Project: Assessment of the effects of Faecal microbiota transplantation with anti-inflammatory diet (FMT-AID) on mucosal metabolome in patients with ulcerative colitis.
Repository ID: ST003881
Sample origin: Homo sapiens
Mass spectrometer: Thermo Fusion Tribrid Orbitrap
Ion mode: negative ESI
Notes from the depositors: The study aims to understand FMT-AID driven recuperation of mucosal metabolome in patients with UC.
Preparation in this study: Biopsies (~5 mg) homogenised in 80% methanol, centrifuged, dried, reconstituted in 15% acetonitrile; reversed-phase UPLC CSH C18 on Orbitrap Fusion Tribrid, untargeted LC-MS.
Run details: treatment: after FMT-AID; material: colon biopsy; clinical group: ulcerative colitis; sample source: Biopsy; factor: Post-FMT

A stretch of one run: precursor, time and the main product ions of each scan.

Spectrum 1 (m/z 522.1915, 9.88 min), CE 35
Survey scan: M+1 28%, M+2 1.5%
Mass,Rel. Int.
78.9588,3
100.9333,100
130.9439,53
152.9955,11
435.2504,2

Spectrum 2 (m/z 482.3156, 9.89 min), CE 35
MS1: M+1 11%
Mass,Rel. Int.
59.0136,4
78.9587,29
80.9630,3
96.9598,3
140.0113,8
149.9884,2
152.9955,6
196.0379,17
197.0414,5
198.0422,5
255.2330,9
277.1807,4
278.1843,5
283.2641,64
284.2674,91
285.2704,100
436.2532,4
482.3156,46

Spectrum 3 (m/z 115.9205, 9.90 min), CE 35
Mass,Rel. Int.
83.9307,3
97.9312,2
99.9255,100
115.9204,83

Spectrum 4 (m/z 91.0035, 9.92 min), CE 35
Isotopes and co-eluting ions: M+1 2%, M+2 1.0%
Mass,Rel. Int.
58.8418,98
70.4583,84
77.5592,82
78.4946,96
81.3269,90
83.5732,91
87.5289,100
89.2631,88

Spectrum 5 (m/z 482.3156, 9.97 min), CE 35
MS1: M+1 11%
Mass,Rel. Int.
78.9588,25
80.9630,2
96.9599,3
140.0114,10
152.9954,7
196.0379,14
197.0411,6
198.0419,5
214.0484,3
255.2327,12
283.2642,59
284.2675,92
285.2705,100
482.3156,48

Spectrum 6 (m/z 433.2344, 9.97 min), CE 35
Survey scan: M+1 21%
Mass,Rel. Int.
56.9562,12
62.0168,13
78.9588,40
88.0403,16
152.9958,47
160.9765,100
166.9010,11
175.0719,24
184.0120,10
231.1759,41
257.1543,21
275.1643,12
283.2642,12
284.2692,15
349.7354,13
387.2542,90
433.2306,55

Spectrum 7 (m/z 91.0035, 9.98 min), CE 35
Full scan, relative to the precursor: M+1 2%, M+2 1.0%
Mass,Rel. Int.
56.3057,96
58.6173,100
70.1670,87
77.9851,75
79.8329,81
83.5270,77

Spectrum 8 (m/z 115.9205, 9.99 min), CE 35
Mass,Rel. Int.
83.9306,4
97.9313,2
99.9255,100
115.9204,86

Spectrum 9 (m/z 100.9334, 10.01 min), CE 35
Mass,Rel. Int.
61.5756,11
71.7374,9
78.2648,8
83.9306,35
85.2452,8
85.6902,10
100.9334,100

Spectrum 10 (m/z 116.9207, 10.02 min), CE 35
Mass,Rel. Int.
73.0292,6
99.9255,100
100.9256,6

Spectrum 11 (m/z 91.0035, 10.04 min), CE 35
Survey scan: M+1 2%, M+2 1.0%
Mass,Rel. Int.
68.9465,99
71.7530,100
78.9076,96

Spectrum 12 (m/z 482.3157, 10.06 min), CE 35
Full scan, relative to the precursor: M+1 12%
Mass,Rel. Int.
78.9588,21
80.9630,2
89.0242,2
96.9599,4
140.0116,8
152.9955,6
196.0379,15
197.0408,5
198.0422,5
214.0482,3
255.2326,11
283.2641,67
284.2675,88
285.2704,100
391.2852,13
482.3159,45

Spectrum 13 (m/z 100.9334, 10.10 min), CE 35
Mass,Rel. Int.
83.9306,53
95.8850,11
100.9333,100

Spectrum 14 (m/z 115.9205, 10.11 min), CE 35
Mass,Rel. Int.
99.9255,100
115.9204,75

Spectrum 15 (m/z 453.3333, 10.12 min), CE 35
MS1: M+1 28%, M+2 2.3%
Mass,Rel. Int.
50.9212,4
56.9681,6
61.9881,28
78.9587,25
96.9598,52
111.1371,5
140.0114,7
152.9955,9
172.9671,7
212.0568,5
250.8811,5
255.2325,5
256.2361,8
276.0102,5
295.2399,5
407.2801,100
407.3277,12
408.2835,6

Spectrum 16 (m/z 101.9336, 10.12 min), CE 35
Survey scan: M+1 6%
Mass,Rel. Int.
61.4705,65
101.9336,100

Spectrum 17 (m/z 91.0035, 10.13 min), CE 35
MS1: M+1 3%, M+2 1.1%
Mass,Rel. Int.
53.8000,82
54.4984,84
58.8008,77
61.0864,94
63.1367,80
75.7934,100

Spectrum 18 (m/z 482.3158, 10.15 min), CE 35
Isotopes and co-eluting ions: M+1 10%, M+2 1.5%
Mass,Rel. Int.
78.9588,25
89.0240,6
92.1112,2
96.9599,6
140.0115,8
152.9957,13
196.0375,15
197.0415,8
198.0425,3
214.0492,3
255.2327,22
283.2641,66
284.2674,90
285.1238,2
285.2705,100
379.2183,2
389.2681,3
482.3166,58

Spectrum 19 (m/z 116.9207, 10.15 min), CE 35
Mass,Rel. Int.
73.0292,5
99.9255,100
100.9257,5

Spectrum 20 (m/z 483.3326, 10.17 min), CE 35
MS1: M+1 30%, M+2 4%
Mass,Rel. Int.
56.9060,2
78.9589,10
79.9569,3
152.9954,31
255.2327,100
283.2631,3
284.2674,9
285.2704,8
286.2739,3
308.3269,3
326.1877,4
348.7528,2
370.7651,2
451.3538,3
483.3327,10

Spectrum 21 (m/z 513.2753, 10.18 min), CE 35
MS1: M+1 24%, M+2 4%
Mass,Rel. Int.
61.9882,4
62.9638,90
71.0137,3
78.9587,100
80.9744,66
144.1229,2
167.0116,5
181.0264,4
197.0221,10
273.2228,2
292.8613,3
349.2511,8
349.2761,2
379.1517,2
419.2926,20
419.4861,3
449.3037,18
513.2747,80

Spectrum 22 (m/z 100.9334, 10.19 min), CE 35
Mass,Rel. Int.
57.0342,11
83.9306,31
100.9334,100

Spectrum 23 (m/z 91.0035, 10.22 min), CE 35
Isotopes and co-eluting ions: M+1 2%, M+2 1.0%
Mass,Rel. Int.
56.2086,96
58.8731,94
61.3993,89
68.1378,99
68.8354,100
76.5474,99
83.7653,98

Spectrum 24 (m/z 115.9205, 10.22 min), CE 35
Mass,Rel. Int.
83.9307,2
99.9255,100
115.9204,77

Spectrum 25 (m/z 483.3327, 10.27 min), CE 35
Mass,Rel. Int.
61.9880,5
78.9587,13
80.8970,2
84.9129,2
106.0893,3
142.0888,2
152.9955,35
189.9155,3
255.2329,100
256.2358,3
284.2682,4
285.2703,3
287.7363,3
300.7875,3
378.0402,3
474.3802,3
480.2479,3

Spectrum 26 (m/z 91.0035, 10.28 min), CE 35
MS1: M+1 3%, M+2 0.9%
Mass,Rel. Int.
56.9252,80
67.4132,91
73.3438,100
86.0779,100

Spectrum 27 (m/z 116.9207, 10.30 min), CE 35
Mass,Rel. Int.
73.0292,5
99.9255,100
100.9259,5

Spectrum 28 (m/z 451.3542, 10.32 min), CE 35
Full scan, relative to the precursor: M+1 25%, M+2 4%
Mass,Rel. Int.
78.9587,25
110.9852,4
124.0875,3
140.0114,6
167.0112,8
238.1672,5
254.2208,5
255.2321,15
283.2643,57
309.2794,10
389.3538,22
390.3387,7
451.3540,100

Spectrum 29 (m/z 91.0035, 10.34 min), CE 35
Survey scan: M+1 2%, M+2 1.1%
Mass,Rel. Int.
51.5770,86
57.8249,98
58.9201,96
59.0933,84
64.1843,85
69.3960,88
73.4655,100

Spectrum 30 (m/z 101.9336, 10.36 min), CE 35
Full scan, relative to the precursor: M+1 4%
Mass,Rel. Int.
60.6854,92
67.4266,97
71.8945,100

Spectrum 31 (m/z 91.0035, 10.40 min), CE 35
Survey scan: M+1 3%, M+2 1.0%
Mass,Rel. Int.
56.3431,98
63.4415,92
82.5495,100
87.8554,97

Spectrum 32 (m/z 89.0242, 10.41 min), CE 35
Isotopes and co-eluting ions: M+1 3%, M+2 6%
Mass,Rel. Int.
71.0135,5
89.0241,100

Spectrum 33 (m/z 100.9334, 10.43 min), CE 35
Mass,Rel. Int.
58.8972,12
72.0833,12
80.9997,12
83.9307,43
100.9334,100

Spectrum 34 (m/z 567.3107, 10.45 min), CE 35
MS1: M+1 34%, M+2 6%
Mass,Rel. Int.
100.9333,100
130.9439,58

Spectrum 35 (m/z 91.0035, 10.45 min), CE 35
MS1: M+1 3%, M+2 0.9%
Mass,Rel. Int.
50.0067,83
50.0137,95
50.0468,86
56.0426,81
56.9917,78
57.0309,77
64.0033,85
65.0891,100
65.9413,79
68.9766,75
70.9849,79
72.9618,84
73.8970,74
74.0578,79
80.9649,79
81.0564,98
82.0399,84
84.0918,94

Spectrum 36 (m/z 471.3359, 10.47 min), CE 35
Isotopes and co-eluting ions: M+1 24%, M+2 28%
Mass,Rel. Int.
57.9691,14
63.8928,15
96.9599,100
277.2051,18
309.2798,24
322.2016,16
337.8536,17

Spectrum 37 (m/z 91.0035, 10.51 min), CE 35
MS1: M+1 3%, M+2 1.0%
Mass,Rel. Int.
50.0165,90
55.4841,85
61.9401,100
63.7660,82
70.2850,91

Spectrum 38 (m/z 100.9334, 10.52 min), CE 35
Mass,Rel. Int.
72.0080,14
83.9307,43
100.9333,100

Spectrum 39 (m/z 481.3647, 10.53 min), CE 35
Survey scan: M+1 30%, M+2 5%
Mass,Rel. Int.
78.9587,27
96.9598,39
111.9012,5
140.0115,10
152.9955,11
164.1660,5
196.0380,15
208.2118,5
214.7624,5
234.9816,5
235.8013,4
253.2168,9
276.1602,11
283.2643,45
284.2678,100
409.3089,5
435.3605,28
449.1867,4

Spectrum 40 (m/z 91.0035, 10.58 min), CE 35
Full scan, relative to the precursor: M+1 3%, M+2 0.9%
Mass,Rel. Int.
51.2311,98
53.7088,100
55.3268,94
78.9717,99
82.7386,100

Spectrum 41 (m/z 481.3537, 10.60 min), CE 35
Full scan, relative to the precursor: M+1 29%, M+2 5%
Mass,Rel. Int.
78.9588,24
89.0241,82
96.9598,67
135.0840,8
140.8554,5
152.9958,9
166.1573,7
196.0376,10
250.8741,7
253.2171,11
261.7580,7
262.0242,7
280.1611,6
283.2640,44
284.2675,100
302.9176,6
356.7857,6
409.3112,11

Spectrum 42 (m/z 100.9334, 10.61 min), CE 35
Mass,Rel. Int.
54.1763,16
54.7024,16
56.4166,18
60.1273,14
80.3337,16
83.9306,56
86.4900,19
100.9333,100

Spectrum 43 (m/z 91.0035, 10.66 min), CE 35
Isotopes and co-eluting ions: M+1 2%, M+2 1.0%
Mass,Rel. Int.
59.4805,73
64.4255,100

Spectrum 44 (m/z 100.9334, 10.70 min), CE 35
Mass,Rel. Int.
58.9717,14
83.9306,40
100.9334,100

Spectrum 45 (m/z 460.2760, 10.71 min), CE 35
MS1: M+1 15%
Mass,Rel. Int.
70.0541,4
121.0967,4
157.9628,4
177.7842,4
211.2460,5
236.0141,4
346.2831,6
391.2851,18
392.2886,100
397.1000,5
436.6830,5
460.2762,66

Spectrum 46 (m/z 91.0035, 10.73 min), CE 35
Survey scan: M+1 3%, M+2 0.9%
Mass,Rel. Int.
59.6458,100
62.7396,90
62.9382,81
63.8642,84
65.4257,86
73.3167,79

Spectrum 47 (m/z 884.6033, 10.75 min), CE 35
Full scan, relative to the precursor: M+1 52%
Mass,Rel. Int.
78.9588,5
89.0374,2
139.9471,2
152.9955,3
172.9142,3
224.0695,3
253.2172,45
297.1514,3
309.9770,2
317.1763,3
345.2795,6
391.2851,100
391.3143,4
404.8695,2
465.3179,7
478.2939,23

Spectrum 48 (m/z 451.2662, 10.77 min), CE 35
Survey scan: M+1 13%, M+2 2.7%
Mass,Rel. Int.
78.9588,25
110.9849,3
140.0117,7
152.9954,3
167.0112,4
196.0376,14
197.0416,2
214.0487,4
253.2172,67
254.2206,100
255.2337,3
283.2640,25
451.2634,19

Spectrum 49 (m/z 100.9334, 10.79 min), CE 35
Mass,Rel. Int.
52.4122,13
58.1657,11
58.4527,13
61.2358,12
65.7587,11
67.2676,13
83.9307,46
94.7175,12
99.2606,12
100.9334,100

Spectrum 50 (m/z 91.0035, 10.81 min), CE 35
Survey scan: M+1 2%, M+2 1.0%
Mass,Rel. Int.
54.0259,93
57.9944,86
62.5410,100
64.6030,95

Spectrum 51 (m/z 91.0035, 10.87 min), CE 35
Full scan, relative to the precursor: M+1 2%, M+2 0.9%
Mass,Rel. Int.
58.7323,100
75.4048,65
78.4076,85
79.5325,73
80.4548,64
85.3298,70
89.2082,72

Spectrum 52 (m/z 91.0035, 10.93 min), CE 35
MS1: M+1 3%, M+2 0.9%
Mass,Rel. Int.
50.4462,93
51.3132,83
51.8733,88
59.7175,88
70.4335,100
84.6803,96
85.2743,88

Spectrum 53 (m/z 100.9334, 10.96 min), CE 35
Mass,Rel. Int.
58.2819,17
67.6508,15
72.6851,15
83.9305,52
84.1254,16
94.5597,17
100.9334,100

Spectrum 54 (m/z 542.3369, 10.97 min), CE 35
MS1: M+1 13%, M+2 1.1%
Mass,Rel. Int.
78.9588,6
108.0453,2
152.9954,2
168.0429,3
224.0690,2
242.0797,2
243.0831,2
255.2327,98
256.2361,100
257.2390,70
267.2325,5
326.1873,2
480.3106,5
481.3132,16
482.3156,44

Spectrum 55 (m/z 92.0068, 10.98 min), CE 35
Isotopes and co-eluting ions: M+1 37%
Mass,Rel. Int.
51.6212,82
52.9212,71
59.3626,72
60.7591,100

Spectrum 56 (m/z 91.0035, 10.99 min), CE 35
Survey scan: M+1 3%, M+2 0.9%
Mass,Rel. Int.
64.3133,95
70.3307,100
73.2467,86
74.1237,95
87.9502,87

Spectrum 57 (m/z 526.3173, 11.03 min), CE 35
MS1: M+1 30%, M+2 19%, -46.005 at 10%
Mass,Rel. Int.
59.0136,3
78.9587,22
108.0452,33
140.0115,9
152.9955,12
153.9988,2
154.9999,2
196.0378,19
214.0485,13
231.2115,3
241.2171,7
285.2586,11
329.2484,86
329.2718,2
330.2520,3
355.2637,7
482.3275,22
526.3205,100

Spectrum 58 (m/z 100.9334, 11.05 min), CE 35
Mass,Rel. Int.
75.5928,19
77.4570,17
82.5503,19
83.2001,19
83.9305,50
100.9334,100

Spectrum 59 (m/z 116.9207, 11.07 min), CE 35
Mass,Rel. Int.
56.0305,2
59.0136,4
73.0292,14
89.0242,3
99.9255,100
100.9257,6

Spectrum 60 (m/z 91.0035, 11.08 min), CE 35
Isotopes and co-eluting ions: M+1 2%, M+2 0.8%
Mass,Rel. Int.
51.7382,79
51.8484,90
53.7649,93
54.0124,83
54.6791,83
56.2429,97
59.6329,83
61.3067,95
84.8093,100

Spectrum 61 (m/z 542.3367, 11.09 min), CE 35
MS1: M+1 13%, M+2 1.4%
Mass,Rel. Int.
78.9588,13
152.9955,3
168.0428,4
224.0691,12
225.0728,6
226.0737,4
242.0798,2
255.2329,94
256.2362,100
257.2391,71
480.3098,8
481.3128,22
482.3153,76

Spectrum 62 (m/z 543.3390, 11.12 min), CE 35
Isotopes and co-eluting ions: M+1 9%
Mass,Rel. Int.
78.9588,15
80.9628,4
152.9954,3
154.9995,3
168.0429,4
224.0692,8
225.0728,4
226.0739,5
255.2328,58
256.2362,100
257.2392,52
258.2417,33
481.3125,13
482.3153,21
483.3179,61

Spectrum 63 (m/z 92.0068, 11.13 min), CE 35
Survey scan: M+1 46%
Mass,Rel. Int.
54.6121,84
65.5104,100
74.3281,92

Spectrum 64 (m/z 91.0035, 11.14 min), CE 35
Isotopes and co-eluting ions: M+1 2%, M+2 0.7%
Mass,Rel. Int.
52.5409,100
54.4475,96
62.8813,87
71.8862,84
72.6757,79
77.2630,77
78.6371,90

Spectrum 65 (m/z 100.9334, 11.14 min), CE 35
Mass,Rel. Int.
60.0688,23
73.0455,24
83.1089,28
100.9333,100

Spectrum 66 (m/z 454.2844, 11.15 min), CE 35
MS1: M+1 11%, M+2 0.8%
Mass,Rel. Int.
78.9588,27
80.9628,3
140.0114,9
152.9952,3
196.0378,13
197.0413,6
198.0420,7
214.0487,2
255.2327,82
256.2362,100
257.2390,97
454.2838,43

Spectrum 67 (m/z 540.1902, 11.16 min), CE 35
Mass,Rel. Int.
78.9588,4
168.0430,2
224.0694,8
255.2330,100
480.3098,39

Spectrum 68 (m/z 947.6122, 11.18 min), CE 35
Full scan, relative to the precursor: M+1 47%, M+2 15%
Mass,Rel. Int.
78.9587,5
140.0116,3
196.0378,10
255.2328,100
452.2780,44

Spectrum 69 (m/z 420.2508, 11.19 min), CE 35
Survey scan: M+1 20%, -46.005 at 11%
Mass,Rel. Int.
61.9880,2
152.9952,3
283.2643,4
284.2677,13
374.2446,45
374.2774,13
375.2901,100

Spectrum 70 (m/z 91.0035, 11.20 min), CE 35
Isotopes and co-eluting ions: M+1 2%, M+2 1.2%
Mass,Rel. Int.
59.1009,94
60.7730,98
64.1979,100
87.3073,88

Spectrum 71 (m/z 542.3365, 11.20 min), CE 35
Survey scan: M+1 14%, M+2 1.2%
Mass,Rel. Int.
78.9587,19
152.9955,4
168.0423,4
224.0691,11
225.0723,6
226.0736,4
242.0797,2
255.2328,87
256.2361,100
257.2391,72
281.2485,6
480.3100,7
481.3130,21
482.3153,72

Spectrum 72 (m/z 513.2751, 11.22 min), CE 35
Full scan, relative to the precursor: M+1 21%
Mass,Rel. Int.
61.9881,6
62.9638,88
71.0137,3
78.9587,100
80.9744,60
101.0606,6
151.0159,2
167.0112,5
181.0270,4
197.0222,8
223.1340,4
333.2550,4
349.2514,8
375.2897,4
397.3109,5
419.2930,22
449.3032,17
513.2744,72

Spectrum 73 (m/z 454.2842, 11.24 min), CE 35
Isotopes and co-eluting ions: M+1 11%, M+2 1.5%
Mass,Rel. Int.
71.0611,4
78.9587,35
96.9596,5
140.0116,14
152.9955,6
164.0591,5
196.0379,14
255.2327,79
256.2364,100
257.2392,96
312.0468,4
403.2463,4
444.4722,4
454.2833,47

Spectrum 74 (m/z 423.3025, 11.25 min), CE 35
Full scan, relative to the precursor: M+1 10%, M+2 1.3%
Mass,Rel. Int.
54.0485,5
78.9587,49
115.9484,4
140.0115,8
196.0381,6
241.7420,4
255.2327,43
363.2312,5
375.2900,14
376.2935,34
377.2979,100
420.0163,4
